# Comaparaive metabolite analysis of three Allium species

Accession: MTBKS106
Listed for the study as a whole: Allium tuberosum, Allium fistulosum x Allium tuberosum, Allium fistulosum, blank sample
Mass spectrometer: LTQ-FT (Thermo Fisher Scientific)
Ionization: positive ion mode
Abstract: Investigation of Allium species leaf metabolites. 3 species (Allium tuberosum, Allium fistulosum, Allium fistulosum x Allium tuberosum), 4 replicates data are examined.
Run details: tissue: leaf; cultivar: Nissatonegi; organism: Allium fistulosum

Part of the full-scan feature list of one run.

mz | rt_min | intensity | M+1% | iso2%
482.154 | 41.86 | 1.3e4 | - | -
578.311 | 41.89 | 1.6e4 | - | -
380.024 | 41.89 | 1.5e4 | - | -
308.001 | 41.92 | 3.6e4 | - | -
810.883 | 41.92 | 3.3e4 | 51 | -
1120.732 | 41.92 | 1.4e4 | - | -
553.261 | 41.92 | 1.4e4 | - | -
613.484 | 41.92 | 1.4e4 | - | -
376.032 | 41.95 | 3.0e4 | - | -
610.306 | 41.95 | 1.9e4 | - | -
1057.092 | 41.95 | 1.7e4 | - | -
541.282 | 41.99 | 4.1e4 | - | -
378.028 | 41.99 | 2.1e4 | - | -
318.093 | 42.02 | 1.5e4 | - | -
249.206 | 42.05 | 3.7e4 | - | -
317.095 | 42.05 | 1.9e4 | - | -
537.158 | 42.05 | 1.5e4 | - | -
480.157 | 42.08 | 5.7e4 | - | -
224.012 | 42.08 | 5.6e4 | - | -
235.183 | 42.08 | 5.2e4 | - | -
537.142 | 42.08 | 2.5e4 | - | -
818.414 | 42.08 | 2.0e4 | - | -
609.240 | 42.08 | 1.8e4 | 36 | -
380.025 | 42.08 | 1.3e4 | - | -
338.109 | 42.11 | 2.9e4 | - | -
317.096 | 42.11 | 1.8e4 | - | -
540.605 | 42.11 | 1.7e4 | - | -
607.265 | 42.11 | 1.6e4 | - | -
311.994 | 42.11 | 1.2e4 | - | -
465.127 | 42.17 | 6.0e4 | - | -
741.197 | 42.17 | 1.6e4 | - | -
315.096 | 42.20 | 8.4e4 | 13 | -
1102.669 | 42.23 | 1.8e4 | - | -
483.050 | 42.23 | 1.4e4 | - | -
343.266 | 42.23 | 1.3e4 | - | -
264.090 | 42.26 | 3.2e4 | - | -
811.376 | 42.26 | 1.3e4 | - | -
380.981 | 42.29 | 2.5e4 | - | -
537.142 | 42.29 | 2.1e4 | - | -
522.356 | 42.29 | 1.9e4 | - | -
142.097 | 42.29 | 1.5e4 | - | -
470.357 | 42.32 | 2.4e4 | - | -
655.186 | 42.32 | 1.9e4 | - | -
359.741 | 42.32 | 1.8e4 | - | -
280.248 | 42.32 | 1.8e4 | - | -
224.012 | 42.35 | 5.2e4 | - | -
539.622 | 42.35 | 1.9e4 | - | -
235.176 | 42.35 | 1.8e4 | - | -
810.841 | 42.35 | 1.7e4 | - | -
389.105 | 42.38 | 2.2e4 | - | -
359.748 | 42.38 | 2.1e4 | - | -
578.311 | 42.38 | 1.9e4 | - | -
594.157 | 42.38 | 1.6e4 | - | -
235.178 | 42.41 | 3.0e4 | - | -
599.399 | 42.41 | 1.8e4 | - | -
315.097 | 42.44 | 5.4e4 | - | -
810.400 | 42.48 | 1.0e5 | - | -
358.368 | 42.48 | 3.1e4 | - | -
235.176 | 42.48 | 1.9e4 | - | -
811.382 | 42.48 | 1.4e4 | - | -
235.183 | 42.57 | 5.1e4 | - | -
1132.741 | 42.57 | 3.9e4 | - | -
541.282 | 42.57 | 3.2e4 | - | -
266.233 | 42.57 | 2.4e4 | - | -
308.001 | 42.60 | 3.5e4 | - | -
1056.594 | 42.60 | 3.1e4 | 64 | -
1495.675 | 42.63 | 1.7e4 | - | -
540.948 | 42.66 | 9.6e4 | - | -
480.157 | 42.66 | 6.0e4 | - | -
539.627 | 42.66 | 1.8e4 | - | -
269.813 | 42.66 | 1.5e4 | - | -
520.139 | 42.69 | 1.5e4 | - | -
297.137 | 42.69 | 1.4e4 | - | -
777.235 | 42.69 | 1.3e4 | - | -
540.605 | 42.72 | 2.7e4 | - | -
483.050 | 42.72 | 2.0e4 | - | -
392.109 | 42.72 | 1.3e4 | - | -
480.158 | 42.75 | 5.9e4 | - | -
249.206 | 42.75 | 2.9e4 | - | -
378.028 | 42.75 | 2.2e4 | - | -
1140.657 | 42.75 | 2.2e4 | - | -
345.282 | 42.75 | 1.8e4 | - | -
1056.843 | 42.78 | 2.8e4 | - | -
741.196 | 42.78 | 1.3e4 | - | -
316.096 | 42.78 | 1.3e4 | - | -
810.341 | 42.81 | 1.5e4 | - | -
1120.730 | 42.84 | 1.3e4 | - | -
464.123 | 42.87 | 1.5e4 | - | -
630.202 | 42.90 | 1.7e4 | - | -
540.956 | 42.90 | 1.3e4 | - | -
1408.792 | 42.92 | 1.8e4 | - | -
406.138 | 42.92 | 1.4e4 | - | -
625.276 | 42.95 | 1.6e4 | - | -
253.086 | 42.95 | 1.4e4 | - | -
612.290 | 42.95 | 1.4e4 | - | -
599.410 | 42.97 | 7.9e4 | 40 | -
540.605 | 42.97 | 2.2e4 | - | -
391.285 | 42.97 | 1.5e4 | - | -
584.437 | 42.99 | 4.7e4 | 27 | -
812.421 | 42.99 | 2.4e4 | - | -
